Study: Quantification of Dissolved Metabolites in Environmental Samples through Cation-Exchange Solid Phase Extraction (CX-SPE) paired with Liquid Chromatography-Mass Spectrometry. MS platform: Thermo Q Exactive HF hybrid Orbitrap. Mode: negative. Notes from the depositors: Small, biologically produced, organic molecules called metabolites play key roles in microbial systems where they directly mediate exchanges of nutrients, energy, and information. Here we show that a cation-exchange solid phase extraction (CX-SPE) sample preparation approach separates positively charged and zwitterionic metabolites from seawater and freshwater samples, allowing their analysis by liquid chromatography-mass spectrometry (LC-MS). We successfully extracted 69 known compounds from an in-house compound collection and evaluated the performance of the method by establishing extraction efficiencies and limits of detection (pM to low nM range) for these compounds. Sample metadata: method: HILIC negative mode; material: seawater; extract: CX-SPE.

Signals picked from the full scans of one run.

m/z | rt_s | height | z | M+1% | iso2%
61.001 | 625 | 4.1e5 | - | - | -
85.028 | 627 | 3.5e5 | - | - | -
129.018 | 628 | 1.3e6 | - | - | -
122.035 | 631 | 3.0e5 | - | - | -
100.985 | 641 | 4.9e5 | - | - | -
109.040 | 643 | 1.1e6 | - | - | -
66.009 | 643 | 3.3e5 | - | - | -
195.051 | 645 | 7.3e5 | 1 | 7 | -
115.003 | 649 | 2.0e6 | 1 | 4 | -
71.013 | 649 | 4.3e5 | - | - | -
91.058 | 649 | 3.9e5 | - | - | -
80.964 | 655 | 7.1e5 | - | - | -
91.029 | 656 | 7.9e5 | 1 | 8 | -
92.024 | 656 | 5.2e5 | - | - | -
68.013 | 656 | 3.7e5 | - | - | -
120.056 | 657 | 4.8e5 | - | - | -
131.035 | 657 | 4.7e5 | - | - | -
82.040 | 657 | 4.7e5 | - | - | -
130.040 | 657 | 4.5e5 | - | - | -
148.051 | 657 | 4.4e5 | - | - | -
105.045 | 657 | 4.1e5 | - | - | -
122.035 | 657 | 3.3e5 | - | - | -
133.051 | 657 | 3.2e5 | - | - | -
159.067 | 657 | 3.1e5 | 1 | 11 | -
123.055 | 657 | 3.1e5 | - | - | -
174.954 | 660 | 3.6e5 | - | - | -
100.985 | 661 | 5.3e5 | - | - | -
61.996 | 664 | 3.7e5 | - | - | -
154.947 | 666 | 2.3e6 | - | - | -
65.013 | 668 | 5.5e5 | - | - | -
96.976 | 670 | 9.5e5 | - | - | -
76.969 | 673 | 3.7e6 | - | - | -
104.034 | 673 | 4.3e5 | - | - | -
94.980 | 674 | 2.7e7 | - | - | -
172.957 | 674 | 5.5e6 | - | - | -
232.925 | 674 | 9.6e5 | - | - | -
95.979 | 675 | 1.5e6 | - | - | -
61.987 | 676 | 2.1e6 | - | - | -
351.042 | 680 | 1.7e6 | 1 | 11 | 3
61.987 | 681 | 1.9e6 | - | - | -
165.019 | 689 | 4.0e6 | 1 | 8 | -
121.029 | 689 | 1.5e6 | 1 | 8 | -
61.987 | 702 | 1.9e6 | - | - | -
100.985 | 702 | 5.9e5 | - | - | -
135.944 | 704 | 5.5e5 | - | - | -
61.987 | 708 | 1.9e6 | - | - | -
173.957 | 708 | 5.7e5 | - | - | -
61.001 | 715 | 3.2e5 | - | - | -
61.001 | 729 | 3.4e5 | - | - | -
61.987 | 737 | 2.1e6 | - | - | -
91.029 | 741 | 7.2e5 | - | - | -
61.001 | 750 | 3.7e5 | - | - | -
147.029 | 758 | 3.8e5 | - | - | -
353.150 | 759 | 3.9e6 | 1 | 1 | 2
352.147 | 759 | 4.9e5 | - | - | -
375.132 | 759 | 3.1e5 | - | - | -
389.127 | 760 | 3.3e5 | - | - | -
117.018 | 762 | 4.0e5 | - | - | -
121.043 | 763 | 7.6e6 | 1 | 4 | 1
171.016 | 763 | 6.6e5 | - | - | -
77.053 | 763 | 5.1e5 | - | - | -
61.001 | 782 | 3.2e5 | - | - | -
61.987 | 783 | 1.7e6 | - | - | -
91.029 | 789 | 7.5e5 | - | - | -
122.035 | 789 | 3.1e5 | - | - | -
65.013 | 790 | 6.5e5 | - | - | -
100.985 | 791 | 5.8e5 | - | - | -
103.003 | 791 | 4.9e5 | - | - | -
120.056 | 792 | 4.4e5 | - | - | -
135.944 | 794 | 5.8e5 | - | - | -
96.976 | 794 | 5.0e5 | - | - | -
133.013 | 798 | 2.1e6 | - | - | -
96.976 | 798 | 5.2e5 | - | - | -
165.019 | 799 | 8.8e5 | 1 | 11 | -
122.035 | 802 | 3.4e5 | - | - | -
188.939 | 808 | 3.3e5 | - | - | -
61.001 | 810 | 3.1e5 | - | - | -
61.987 | 834 | 1.6e6 | - | - | -
228.932 | 835 | 5.7e5 | - | - | -
96.976 | 835 | 4.7e5 | - | - | -
122.035 | 842 | 3.2e5 | - | - | -
91.029 | 843 | 8.2e5 | - | - | -
162.960 | 843 | 5.4e5 | - | - | -
122.967 | 844 | 3.9e5 | - | - | -
155.988 | 856 | 6.9e5 | - | - | -
200.986 | 857 | 6.9e6 | 1 | 7 | 4
61.987 | 857 | 1.4e6 | - | - | -
99.988 | 857 | 1.3e6 | - | - | -
61.987 | 867 | 1.4e6 | - | - | -
61.987 | 876 | 1.3e6 | - | - | -
288.950 | 878 | 3.7e5 | 1 | 13 | -
88.987 | 887 | 4.3e6 | 1 | 2 | -
138.970 | 890 | 2.6e6 | 1 | 3 | 4
118.941 | 890 | 1.9e6 | - | - | -
79.956 | 890 | 3.5e5 | - | - | -
97.958 | 890 | 3.3e5 | - | - | -
96.959 | 891 | 4.3e7 | 1 | 0 | 4
194.927 | 891 | 2.9e6 | - | - | -
252.915 | 891 | 6.7e5 | - | - | -
270.926 | 891 | 3.2e5 | - | - | -
216.909 | 892 | 1.1e6 | - | - | -
61.987 | 893 | 1.3e6 | - | - | -
61.001 | 893 | 4.2e5 | - | - | -
96.976 | 893 | 4.4e5 | - | - | -
61.996 | 893 | 3.0e5 | - | - | -
61.987 | 896 | 1.3e6 | - | - | -
95.979 | 897 | 7.1e5 | - | - | -
61.001 | 899 | 3.1e5 | - | - | -
158.934 | 901 | 3.8e5 | - | - | -
122.035 | 907 | 3.4e5 | - | - | -
61.987 | 908 | 1.5e6 | - | - | -
122.035 | 911 | 3.4e5 | - | - | -
61.987 | 919 | 1.3e6 | - | - | -
172.957 | 919 | 1.2e6 | - | - | -
154.947 | 919 | 4.8e5 | - | - | -
92.024 | 926 | 5.1e5 | - | - | -
122.035 | 926 | 4.4e5 | - | - | -
61.987 | 927 | 1.3e6 | - | - | -
96.976 | 930 | 3.7e5 | - | - | -
135.944 | 931 | 4.9e5 | - | - | -
61.001 | 932 | 3.6e5 | - | - | -
96.976 | 944 | 3.8e5 | - | - | -
135.944 | 949 | 6.1e5 | - | - | -
122.035 | 957 | 3.3e5 | - | - | -
61.987 | 960 | 1.3e6 | - | - | -
116.928 | 960 | 5.2e5 | - | - | -
96.976 | 962 | 3.5e5 | - | - | -
122.035 | 973 | 3.8e5 | - | - | -
116.928 | 974 | 3.0e6 | - | - | -
194.906 | 975 | 1.4e6 | - | - | -
134.894 | 975 | 3.2e5 | - | - | -
61.001 | 988 | 3.0e5 | - | - | -
96.976 | 995 | 3.3e5 | - | - | -
96.976 | 1009 | 3.6e5 | - | - | -
61.987 | 1010 | 1.2e6 | - | - | -
80.964 | 1025 | 5.3e5 | - | - | -
61.987 | 1030 | 1.2e6 | - | - | -
136.051 | 1030 | 5.0e5 | - | - | -
121.051 | 1034 | 5.1e5 | - | - | -
61.987 | 1040 | 1.1e6 | - | - | -
116.928 | 1042 | 7.4e5 | - | - | -
131.035 | 1042 | 5.3e5 | 1 | 9 | -
118.040 | 1042 | 4.7e5 | - | - | -
66.009 | 1042 | 3.6e5 | - | - | -
107.024 | 1042 | 3.5e5 | - | - | -
61.987 | 1048 | 1.1e6 | - | - | -
61.001 | 1052 | 3.1e5 | - | - | -
61.987 | 1054 | 1.0e6 | - | - | -
61.001 | 1064 | 3.2e5 | - | - | -
61.987 | 1066 | 1.1e6 | - | - | -
82.040 | 1081 | 4.8e5 | - | - | -
66.009 | 1081 | 3.8e5 | - | - | -
61.987 | 1090 | 1.2e6 | - | - | -
81.045 | 1116 | 4.1e5 | - | - | -
82.040 | 1117 | 5.2e5 | - | - | -
122.035 | 1117 | 4.8e5 | 1 | 9 | -
61.987 | 1125 | 1.3e6 | - | - | -
61.001 | 1126 | 3.9e5 | - | - | -
96.976 | 1127 | 3.2e5 | - | - | -
61.996 | 1128 | 3.3e5 | - | - | -
122.967 | 1138 | 3.9e5 | - | - | -
107.024 | 1143 | 4.5e5 | - | - | -
96.976 | 1152 | 3.4e5 | - | - | -
156.012 | 1162 | 9.3e6 | - | - | -
80.964 | 1162 | 6.1e5 | - | - | -
158.008 | 1162 | 4.1e5 | - | - | -
92.024 | 1164 | 7.2e5 | - | - | -
122.035 | 1164 | 6.8e5 | - | - | -
105.045 | 1164 | 6.0e5 | - | - | -
61.001 | 1164 | 3.5e5 | - | - | -
157.015 | 1167 | 5.9e5 | 1 | 8 | -
96.976 | 1168 | 3.6e5 | - | - | -
61.987 | 1174 | 1.3e6 | - | - | -
122.035 | 1177 | 6.5e5 | - | - | -
188.939 | 1186 | 3.5e5 | - | - | -
100.985 | 1191 | 6.4e5 | - | - | -
228.932 | 1192 | 6.6e5 | - | - | -
108.019 | 1195 | 4.0e5 | - | - | -
80.964 | 1202 | 5.5e5 | - | - | -
121.040 | 1202 | 4.0e5 | - | - | -
96.976 | 1204 | 3.2e5 | - | - | -
61.987 | 1206 | 1.2e6 | - | - | -
123.055 | 1215 | 4.2e5 | - | - | -
95.979 | 1216 | 4.7e5 | - | - | -
80.964 | 1218 | 5.1e5 | - | - | -
61.001 | 1219 | 4.1e5 | - | - | -
96.976 | 1219 | 3.3e5 | - | - | -
131.035 | 1244 | 8.9e5 | - | - | -
134.035 | 1244 | 8.0e5 | 1 | 6 | 4
118.040 | 1244 | 6.8e5 | 1 | 6 | -
162.067 | 1244 | 3.8e5 | - | - | -
160.051 | 1244 | 3.2e5 | - | - | -
106.040 | 1245 | 8.2e6 | 1 | 5 | 1
107.035 | 1245 | 3.1e6 | - | - | -
109.040 | 1245 | 2.7e6 | 1 | 6 | -
83.024 | 1245 | 2.6e6 | 1 | 3 | -
132.056 | 1245 | 1.6e6 | 1 | 8 | -
91.029 | 1245 | 1.5e6 | 1 | 7 | 3
65.013 | 1245 | 1.2e6 | - | - | -
145.051 | 1245 | 1.1e6 | 1 | 8 | 8
68.013 | 1245 | 9.6e5 | - | - | -
136.051 | 1245 | 9.4e5 | - | - | -
148.051 | 1245 | 9.2e5 | 1 | 8 | -
122.035 | 1245 | 9.0e5 | - | - | -
92.024 | 1245 | 8.5e5 | 1 | 6 | -
120.056 | 1245 | 7.8e5 | - | - | -
163.062 | 1245 | 7.4e5 | - | - | -
105.045 | 1245 | 7.4e5 | - | - | -
82.029 | 1245 | 7.2e5 | 1 | 6 | 12
121.051 | 1245 | 7.0e5 | - | - | -
130.040 | 1245 | 6.2e5 | - | - | -
107.024 | 1245 | 6.0e5 | - | - | -
150.067 | 1245 | 5.9e5 | - | - | -
95.024 | 1245 | 5.8e5 | - | - | -
81.045 | 1245 | 5.5e5 | - | - | -
157.051 | 1245 | 5.1e5 | - | - | -
175.062 | 1245 | 5.0e5 | - | - | -
171.067 | 1245 | 5.0e5 | - | - | -
110.035 | 1245 | 4.8e5 | - | - | -
159.067 | 1245 | 4.8e5 | - | - | -
123.055 | 1245 | 4.7e5 | - | - | -
124.051 | 1245 | 4.4e5 | 1 | 7 | -
108.019 | 1245 | 4.3e5 | - | - | -
121.040 | 1245 | 4.1e5 | - | - | -
147.067 | 1245 | 3.7e5 | 1 | 10 | 13
186.078 | 1245 | 3.6e5 | - | - | -
125.035 | 1245 | 3.6e5 | - | - | -
149.046 | 1245 | 3.3e5 | - | - | -
189.078 | 1245 | 3.2e5 | - | - | -
137.035 | 1245 | 3.1e5 | - | - | -
119.024 | 1245 | 3.1e5 | - | - | -
187.062 | 1245 | 3.0e5 | 1 | 11 | -
82.040 | 1246 | 6.5e5 | - | - | -
138.066 | 1246 | 3.1e5 | - | - | -
98.024 | 1249 | 4.0e5 | - | - | -
61.987 | 1256 | 1.1e6 | - | - | -
135.944 | 1259 | 5.1e5 | - | - | -
90.970 | 1264 | 3.0e5 | - | - | -
162.960 | 1268 | 6.4e5 | - | - | -
61.001 | 1272 | 3.8e5 | - | - | -
97.040 | 1274 | 3.3e5 | - | - | -
86.024 | 1275 | 4.6e5 | - | - | -
61.987 | 1281 | 1.1e6 | - | - | -
61.996 | 1282 | 3.6e5 | - | - | -
95.024 | 1287 | 5.4e5 | - | - | -
294.904 | 1287 | 3.2e5 | - | - | -
134.035 | 1288 | 7.8e5 | - | - | -
131.035 | 1288 | 6.8e5 | 1 | 8 | -
105.045 | 1288 | 6.1e5 | - | - | -
86.024 | 1288 | 4.8e5 | - | - | -
133.051 | 1288 | 4.7e5 | - | - | -
61.001 | 1288 | 3.4e5 | - | - | -
122.035 | 1289 | 8.9e5 | - | - | -
